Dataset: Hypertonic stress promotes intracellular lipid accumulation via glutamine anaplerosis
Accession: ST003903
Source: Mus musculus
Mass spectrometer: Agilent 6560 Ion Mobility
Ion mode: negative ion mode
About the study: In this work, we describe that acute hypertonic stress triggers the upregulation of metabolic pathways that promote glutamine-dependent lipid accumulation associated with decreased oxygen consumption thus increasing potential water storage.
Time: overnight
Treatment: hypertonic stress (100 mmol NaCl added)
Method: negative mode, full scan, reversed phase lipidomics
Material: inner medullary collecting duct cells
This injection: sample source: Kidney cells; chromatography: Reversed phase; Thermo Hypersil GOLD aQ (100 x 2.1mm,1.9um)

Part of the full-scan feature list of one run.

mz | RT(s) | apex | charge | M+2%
492.3176 | 210 | 9.5e3 | - | -
425.0107 | 210 | 9.4e3 | - | -
631.0279 | 210 | 8.8e3 | 1 | -
621.0313 | 210 | 8.8e3 | - | -
393.0074 | 210 | 8.5e3 | - | -
359.0006 | 211 | 1.1e4 | - | -
537.0195 | 211 | 1.1e4 | - | -
611.0292 | 211 | 1.1e4 | 1 | -
509.0193 | 211 | 1.0e4 | - | -
431.0109 | 211 | 9.7e3 | - | -
443.0114 | 211 | 9.3e3 | - | -
523.0168 | 211 | 9.1e3 | - | -
767.0435 | 211 | 8.6e3 | - | -
661.0328 | 212 | 1.2e4 | - | -
529.0231 | 212 | 1.1e4 | - | -
531.0200 | 212 | 1.0e4 | - | -
607.0294 | 212 | 1.0e4 | - | -
445.0133 | 212 | 1.0e4 | - | -
655.0330 | 212 | 1.0e4 | - | -
697.0347 | 212 | 1.0e4 | - | -
493.0190 | 212 | 9.9e3 | - | -
567.0227 | 212 | 9.8e3 | - | -
615.0281 | 212 | 9.8e3 | - | -
395.0084 | 212 | 9.2e3 | - | -
729.0389 | 212 | 9.0e3 | - | -
329.0046 | 212 | 8.6e3 | - | -
803.0458 | 212 | 8.4e3 | - | -
333.0085 | 212 | 8.3e3 | - | -
451.0148 | 213 | 1.1e4 | - | -
565.0239 | 213 | 1.1e4 | - | -
543.0248 | 213 | 1.0e4 | - | -
467.0150 | 213 | 1.0e4 | - | -
659.0326 | 213 | 1.0e4 | - | -
439.0111 | 213 | 9.9e3 | - | -
479.0195 | 213 | 9.8e3 | - | -
379.0073 | 213 | 9.8e3 | - | -
367.0077 | 213 | 9.6e3 | - | -
553.0218 | 213 | 9.3e3 | - | -
599.0251 | 213 | 8.9e3 | - | -
571.0249 | 213 | 8.3e3 | - | -
727.0370 | 213 | 8.2e3 | - | -
779.0438 | 213 | 7.7e3 | - | -
619.0260 | 214 | 1.1e4 | - | -
545.0214 | 214 | 1.0e4 | - | -
463.0155 | 214 | 1.0e4 | - | -
633.0300 | 214 | 1.0e4 | 1 | 84
521.0195 | 214 | 9.9e3 | - | -
491.0150 | 214 | 9.7e3 | - | -
609.0288 | 214 | 9.7e3 | - | -
711.0364 | 214 | 9.3e3 | 1 | -
653.0341 | 214 | 8.5e3 | - | -
777.0432 | 214 | 7.9e3 | - | -
731.0399 | 214 | 7.7e3 | - | -
683.0348 | 215 | 1.1e4 | - | -
527.0211 | 215 | 1.0e4 | - | -
555.0204 | 215 | 1.0e4 | - | -
511.0219 | 215 | 9.6e3 | - | -
705.0371 | 215 | 9.4e3 | - | -
575.0269 | 215 | 9.3e3 | - | -
573.0252 | 215 | 9.2e3 | - | -
761.0421 | 215 | 8.2e3 | - | -
771.0433 | 215 | 8.1e3 | - | -
821.0477 | 215 | 8.0e3 | - | -
797.0459 | 215 | 7.9e3 | - | -
551.0241 | 216 | 1.0e4 | - | -
693.0360 | 216 | 1.0e4 | - | -
645.0294 | 216 | 1.0e4 | - | -
651.0305 | 216 | 1.0e4 | - | -
559.0247 | 216 | 9.8e3 | - | -
747.0411 | 216 | 8.6e3 | - | -
681.0334 | 216 | 8.5e3 | - | -
254.9875 | 216 | 8.3e3 | - | -
765.0428 | 216 | 8.0e3 | - | -
815.0475 | 216 | 7.8e3 | - | -
579.0268 | 217 | 1.2e4 | - | -
441.0089 | 217 | 1.1e4 | - | -
669.0306 | 217 | 9.7e3 | - | -
647.0317 | 217 | 9.5e3 | - | -
725.0397 | 217 | 9.3e3 | - | -
623.0307 | 217 | 9.3e3 | - | -
507.0188 | 217 | 9.3e3 | - | -
695.0340 | 217 | 9.2e3 | - | -
411.0110 | 217 | 9.1e3 | - | -
459.0138 | 217 | 9.0e3 | - | -
699.0366 | 217 | 8.7e3 | - | -
773.0429 | 217 | 8.6e3 | - | -
713.0377 | 217 | 8.0e3 | - | -
257.1755 | 218 | 1.3e4 | - | -
657.0357 | 218 | 9.3e3 | - | -
715.0373 | 218 | 9.3e3 | - | -
649.0312 | 218 | 8.8e3 | - | -
775.0422 | 218 | 8.6e3 | - | -
741.0398 | 218 | 8.6e3 | - | -
629.0288 | 219 | 1.2e4 | - | -
535.0199 | 219 | 1.0e4 | - | -
475.0168 | 219 | 9.9e3 | - | -
639.0337 | 219 | 9.7e3 | - | -
663.0311 | 219 | 9.6e3 | - | -
286.9985 | 219 | 9.0e3 | - | -
603.0275 | 219 | 8.7e3 | - | -
735.0421 | 219 | 8.5e3 | - | -
785.0444 | 219 | 8.4e3 | - | -
755.0415 | 219 | 8.4e3 | - | -
763.0423 | 219 | 8.1e3 | - | -
853.0510 | 219 | 8.0e3 | - | -
326.9980 | 219 | 7.6e3 | - | -
295.2275 | 220 | 1.5e4 | - | -
581.0234 | 220 | 1.0e4 | - | -
825.0475 | 220 | 8.1e3 | - | -
783.0432 | 220 | 7.9e3 | - | -
809.0439 | 220 | 7.7e3 | - | -
505.0157 | 221 | 1.3e4 | - | -
113.0605 | 221 | 1.0e4 | - | -
525.0204 | 221 | 9.1e3 | - | -
703.0383 | 221 | 8.6e3 | - | -
393.0079 | 221 | 8.0e3 | - | -
244.9962 | 221 | 7.9e3 | - | -
285.0018 | 221 | 7.8e3 | - | -
721.0394 | 222 | 1.1e4 | - | -
489.0153 | 222 | 9.3e3 | - | -
281.0011 | 222 | 7.8e3 | - | -
586.3152 | 223 | 8.8e3 | - | -
757.0414 | 223 | 8.6e3 | - | -
745.0395 | 223 | 8.1e3 | - | -
685.0354 | 223 | 7.9e3 | - | -
343.2277 | 223 | 7.7e3 | - | -
194.0823 | 225 | 1.1e4 | - | -
504.3178 | 227 | 2.4e4 | 1 | -
271.1909 | 228 | 1.5e4 | - | -
929.6494 | 230 | 8.4e3 | 1 | -
174.9559 | 231 | 1.2e4 | - | -
421.2253 | 231 | 7.6e3 | - | -
959.5974 | 232 | 9.9e3 | 1 | -
231.0870 | 233 | 9.4e3 | - | -
648.3980 | 234 | 7.8e3 | - | -
556.3293 | 235 | 1.2e4 | 1 | -
481.2574 | 235 | 1.1e4 | - | -
159.0661 | 235 | 1.1e4 | - | -
215.0921 | 235 | 9.1e3 | - | -
245.1026 | 235 | 9.0e3 | - | -
620.4007 | 235 | 7.8e3 | - | -
173.0454 | 236 | 2.1e4 | - | -
1382.9977 | 236 | 1.1e4 | 1 | 45
606.3856 | 236 | 9.7e3 | - | -
145.0504 | 237 | 2.0e4 | - | -
161.0455 | 237 | 1.8e4 | - | -
162.9830 | 237 | 1.0e4 | - | -
273.0137 | 237 | 9.0e3 | - | -
782.5736 | 237 | 7.9e3 | - | -
619.2890 | 238 | 2.3e4 | 1 | -
973.6335 | 238 | 2.1e4 | 1 | 21
618.3859 | 238 | 9.1e3 | 1 | -
528.2748 | 239 | 9.7e3 | - | -
241.0083 | 240 | 1.0e4 | - | -
452.2745 | 241 | 1.2e4 | - | -
285.2066 | 242 | 1.6e4 | - | -
562.3160 | 242 | 1.2e4 | 1 | -
176.9978 | 242 | 1.2e4 | - | -
321.2430 | 243 | 1.3e4 | - | -
911.5969 | 244 | 1.6e4 | 1 | -
265.1476 | 244 | 1.0e4 | - | -
590.3890 | 244 | 7.5e3 | - | -
297.1531 | 245 | 1.1e4 | - | -
1049.6650 | 246 | 1.0e4 | 1 | -
150.0422 | 246 | 9.7e3 | - | -
578.3540 | 249 | 1.1e4 | - | -
552.3095 | 249 | 8.5e3 | - | -
295.2276 | 250 | 2.2e4 | 1 | -
297.2432 | 252 | 1.8e4 | - | -
566.3118 | 252 | 1.2e4 | 1 | -
389.2557 | 253 | 1.9e4 | 1 | -
961.6126 | 254 | 2.0e4 | 1 | 23
616.3278 | 254 | 1.8e4 | 1 | -
595.2895 | 255 | 1.3e4 | 1 | -
993.5941 | 255 | 1.2e4 | 1 | -
1025.5635 | 255 | 1.1e4 | 1 | -
405.2868 | 255 | 8.5e3 | - | -
303.2325 | 256 | 8.5e3 | - | -
317.2112 | 256 | 8.0e3 | - | -
528.3079 | 257 | 1.9e4 | 1 | -
568.2661 | 258 | 1.3e4 | - | -
299.2221 | 258 | 1.1e4 | - | -
347.2594 | 263 | 1.1e4 | - | -
276.9933 | 263 | 8.1e3 | - | -
520.3493 | 264 | 2.5e4 | 1 | -
1001.5631 | 264 | 1.6e4 | 1 | 28
1027.5774 | 264 | 8.5e3 | - | -
409.2370 | 268 | 8.5e3 | - | -
504.3097 | 269 | 1.2e4 | 1 | -
286.9994 | 271 | 8.4e3 | - | -
269.2122 | 272 | 1.0e4 | - | -
571.2895 | 273 | 1.4e4 | 1 | -
488.2788 | 275 | 1.1e4 | - | -
483.0154 | 276 | 7.9e3 | - | -
415.0181 | 276 | 7.8e3 | - | -
477.2814 | 277 | 1.6e4 | - | -
552.3299 | 278 | 2.3e4 | 1 | -
488.3220 | 278 | 1.5e4 | 1 | -
534.3279 | 278 | 9.2e3 | - | -
285.0004 | 278 | 7.6e3 | - | -
559.3744 | 279 | 1.0e4 | - | -
451.0164 | 279 | 7.9e3 | - | -
313.2383 | 280 | 9.1e3 | - | -
273.0110 | 283 | 8.9e3 | - | -
333.0096 | 284 | 7.7e3 | - | -
331.0041 | 284 | 7.6e3 | - | -
369.0039 | 285 | 7.8e3 | - | -
417.2108 | 286 | 2.5e4 | 1 | -
464.2788 | 286 | 1.2e4 | - | -
650.4034 | 286 | 1.2e4 | 1 | -
301.0050 | 286 | 8.2e3 | - | -
529.0243 | 288 | 7.5e3 | - | -
353.0081 | 290 | 7.6e3 | - | -
550.3510 | 294 | 8.7e3 | 1 | -
488.3592 | 295 | 8.4e3 | - | -
512.3363 | 296 | 1.8e4 | - | -
254.9876 | 296 | 8.2e3 | - | -
1087.6932 | 297 | 1.5e4 | - | -
557.3217 | 299 | 1.1e4 | 1 | -
997.6259 | 299 | 9.0e3 | 1 | -
608.3189 | 300 | 1.3e4 | 1 | -
1023.6413 | 302 | 9.7e3 | 1 | -
680.4136 | 303 | 8.6e3 | 1 | -
339.2904 | 305 | 9.9e3 | - | -
1068.7222 | 306 | 2.1e4 | 1 | -
973.6256 | 306 | 1.6e4 | 1 | -
623.3215 | 306 | 1.2e4 | - | -
641.3777 | 308 | 1.8e4 | 1 | -
538.3502 | 308 | 9.6e3 | 1 | -
999.6415 | 309 | 2.2e4 | 1 | 21
980.6701 | 309 | 1.5e4 | 1 | -
1030.6849 | 309 | 1.0e4 | 1 | -
512.3629 | 310 | 1.9e4 | - | -
1100.7750 | 310 | 1.1e4 | - | -
1623.1270 | 310 | 9.5e3 | 1 | -
1093.7310 | 310 | 9.3e3 | - | -
583.3356 | 312 | 9.6e3 | 1 | -
634.3347 | 313 | 1.3e4 | 1 | -
1013.7283 | 315 | 1.5e4 | 1 | -
423.3844 | 316 | 1.7e4 | - | -
664.4189 | 318 | 1.5e4 | 1 | -
971.6821 | 318 | 8.4e3 | 1 | -
337.0066 | 318 | 7.6e3 | - | -
964.6389 | 320 | 2.1e4 | 1 | -
546.2818 | 320 | 1.3e4 | 1 | -
553.3251 | 320 | 1.0e4 | - | -
957.5958 | 321 | 1.6e4 | 1 | -
271.2279 | 321 | 1.6e4 | - | -
135.0310 | 321 | 8.0e3 | - | -
487.3103 | 322 | 1.0e4 | - | -
369.3007 | 322 | 1.0e4 | - | -
418.3064 | 322 | 7.6e3 | - | -
397.0109 | 323 | 8.2e3 | - | -
242.9880 | 326 | 7.9e3 | - | -
713.3531 | 327 | 1.1e4 | 1 | -
532.3436 | 327 | 8.6e3 | - | -
299.0040 | 327 | 7.9e3 | - | -
387.0139 | 327 | 7.8e3 | - | -
474.2861 | 329 | 1.8e4 | - | -
274.9983 | 329 | 7.6e3 | - | -
516.3106 | 330 | 1.6e4 | - | -
273.0115 | 330 | 8.7e3 | - | -
959.6465 | 331 | 8.6e3 | 1 | -
594.3432 | 333 | 1.5e4 | 1 | -
543.3422 | 333 | 1.1e4 | - | -
264.9909 | 334 | 7.7e3 | - | -
297.2437 | 335 | 1.6e4 | - | -
554.3429 | 337 | 1.9e4 | 1 | -
917.6360 | 337 | 1.6e4 | 1 | -
491.3234 | 337 | 1.1e4 | - | -
694.4303 | 337 | 9.3e3 | 1 | -
600.3855 | 340 | 1.1e4 | 1 | -
601.3270 | 341 | 1.8e4 | 1 | -
369.0086 | 341 | 7.8e3 | - | -
945.6667 | 345 | 1.3e4 | 1 | -
466.2950 | 345 | 1.2e4 | 1 | -
1059.7341 | 346 | 9.1e3 | 1 | -
580.3620 | 347 | 1.6e4 | 1 | -
435.2876 | 348 | 9.7e3 | - | -
517.3370 | 349 | 9.4e3 | - | -
520.3853 | 350 | 8.9e3 | - | -
431.0142 | 350 | 8.8e3 | - | -
333.0095 | 351 | 8.6e3 | - | -
254.9870 | 351 | 7.5e3 | - | -
511.3042 | 352 | 2.4e4 | - | -
242.9876 | 352 | 9.4e3 | - | -
227.2014 | 353 | 1.5e4 | - | -
525.3029 | 353 | 1.4e4 | - | -
623.4161 | 354 | 1.6e4 | 1 | -
419.0164 | 355 | 7.9e3 | - | -
393.0106 | 355 | 7.7e3 | - | -
276.9963 | 356 | 9.3e3 | - | -
449.3124 | 356 | 8.2e3 | - | -
315.0112 | 356 | 7.8e3 | - | -
335.0054 | 357 | 9.0e3 | - | -
483.0185 | 357 | 8.9e3 | - | -
431.0118 | 357 | 7.7e3 | - | -
618.3776 | 358 | 1.8e4 | - | -
355.0140 | 358 | 1.0e4 | - | -
473.0148 | 358 | 8.6e3 | - | -
305.0094 | 358 | 8.0e3 | - | -
337.0079 | 359 | 7.9e3 | - | -
264.9969 | 359 | 7.7e3 | - | -
453.3945 | 360 | 1.2e4 | - | -
242.9876 | 361 | 7.9e3 | - | -
537.3200 | 363 | 1.3e4 | - | -
994.9366 | 363 | 1.3e4 | - | -
287.0033 | 364 | 8.1e3 | - | -
352.1949 | 365 | 1.0e4 | - | -
283.0054 | 366 | 7.9e3 | - | -
475.3271 | 367 | 8.7e3 | - | -
299.2589 | 368 | 9.0e3 | - | -
254.9877 | 368 | 7.6e3 | - | -
325.0026 | 369 | 8.5e3 | - | -
304.9983 | 370 | 8.6e3 | - | -
367.0071 | 370 | 8.2e3 | - | -
274.9993 | 370 | 8.0e3 | - | -
296.9979 | 371 | 8.0e3 | - | -
563.0251 | 371 | 8.0e3 | - | -
521.0202 | 371 | 7.8e3 | - | -
287.0010 | 372 | 9.1e3 | - | -
555.0250 | 372 | 7.9e3 | - | -
540.3659 | 373 | 1.8e4 | 1 | -
371.2189 | 373 | 1.1e4 | - | -
437.0174 | 373 | 1.1e4 | - | -
431.0161 | 373 | 8.6e3 | - | -
331.0044 | 373 | 8.6e3 | - | -
381.3370 | 374 | 1.6e4 | - | -
289.0073 | 374 | 8.8e3 | - | -
173.0453 | 375 | 8.8e3 | - | -
639.0345 | 375 | 7.8e3 | - | -
230.9988 | 375 | 7.6e3 | - | -
459.3228 | 376 | 2.4e4 | 1 | -
1091.7243 | 376 | 2.1e4 | 1 | 27
636.3499 | 376 | 1.5e4 | 1 | -
585.3516 | 376 | 1.1e4 | - | -
377.0100 | 376 | 7.6e3 | - | -
445.0170 | 377 | 8.0e3 | - | -
549.3632 | 378 | 1.1e4 | - | -
450.2993 | 378 | 8.2e3 | - | -
665.0379 | 378 | 7.7e3 | - | -
295.0049 | 379 | 7.9e3 | - | -
317.0043 | 380 | 9.6e3 | - | -
483.0206 | 380 | 8.9e3 | - | -
533.0240 | 380 | 8.3e3 | - | -
375.0068 | 380 | 8.2e3 | - | -
387.0164 | 381 | 8.4e3 | - | -
349.0058 | 381 | 7.9e3 | - | -
305.0082 | 381 | 7.6e3 | - | -
1003.6730 | 382 | 1.0e4 | 1 | -
452.3142 | 383 | 9.0e3 | - | -
369.0105 | 383 | 7.7e3 | - | -
413.0101 | 384 | 7.5e3 | - | -
548.2970 | 385 | 1.8e4 | 1 | -
534.3556 | 385 | 1.3e4 | 1 | -
439.0142 | 385 | 7.9e3 | - | -
273.0098 | 386 | 8.0e3 | - | -
1029.6877 | 386 | 7.7e3 | - | -
485.3394 | 387 | 1.9e4 | 1 | -
305.0054 | 387 | 8.8e3 | - | -
531.0180 | 387 | 8.4e3 | - | -
282.9997 | 387 | 8.2e3 | - | -
254.9878 | 388 | 8.5e3 | - | -
331.0056 | 388 | 8.5e3 | - | -
387.0116 | 390 | 8.4e3 | - | -
611.0310 | 390 | 7.9e3 | - | -
291.2326 | 391 | 1.9e4 | - | -
719.5639 | 391 | 1.2e4 | 1 | -
411.3474 | 391 | 1.1e4 | - | -
1044.9333 | 391 | 1.1e4 | - | -
242.9892 | 391 | 1.0e4 | - | -
493.0217 | 391 | 8.6e3 | - | -
692.4499 | 392 | 1.1e4 | 1 | -
399.0126 | 393 | 9.1e3 | - | -
313.0064 | 393 | 8.7e3 | - | -
451.0156 | 393 | 8.5e3 | - | -
335.0044 | 393 | 8.3e3 | - | -
575.0255 | 393 | 7.8e3 | - | -
354.3016 | 394 | 1.3e4 | - | -
483.0167 | 394 | 1.0e4 | - | -
281.0005 | 395 | 1.2e4 | - | -
299.0079 | 396 | 8.2e3 | - | -
441.0123 | 396 | 8.0e3 | - | -
295.0034 | 396 | 7.9e3 | - | -
345.0080 | 397 | 8.2e3 | - | -
283.0037 | 398 | 9.6e3 | - | -
299.2592 | 399 | 1.3e4 | - | -
319.0035 | 399 | 1.2e4 | - | -
276.9970 | 399 | 9.1e3 | - | -
475.0193 | 399 | 8.4e3 | - | -
263.0011 | 399 | 7.7e3 | - | -
337.0080 | 400 | 7.8e3 | - | -
649.0272 | 400 | 7.6e3 | - | -
254.9885 | 401 | 8.9e3 | - | -
369.0041 | 403 | 1.0e4 | - | -
297.0025 | 403 | 9.5e3 | - | -
365.0126 | 403 | 8.3e3 | - | -
445.3172 | 405 | 1.0e4 | - | -
620.3932 | 408 | 2.2e4 | 1 | -
230.9874 | 408 | 8.1e3 | - | -
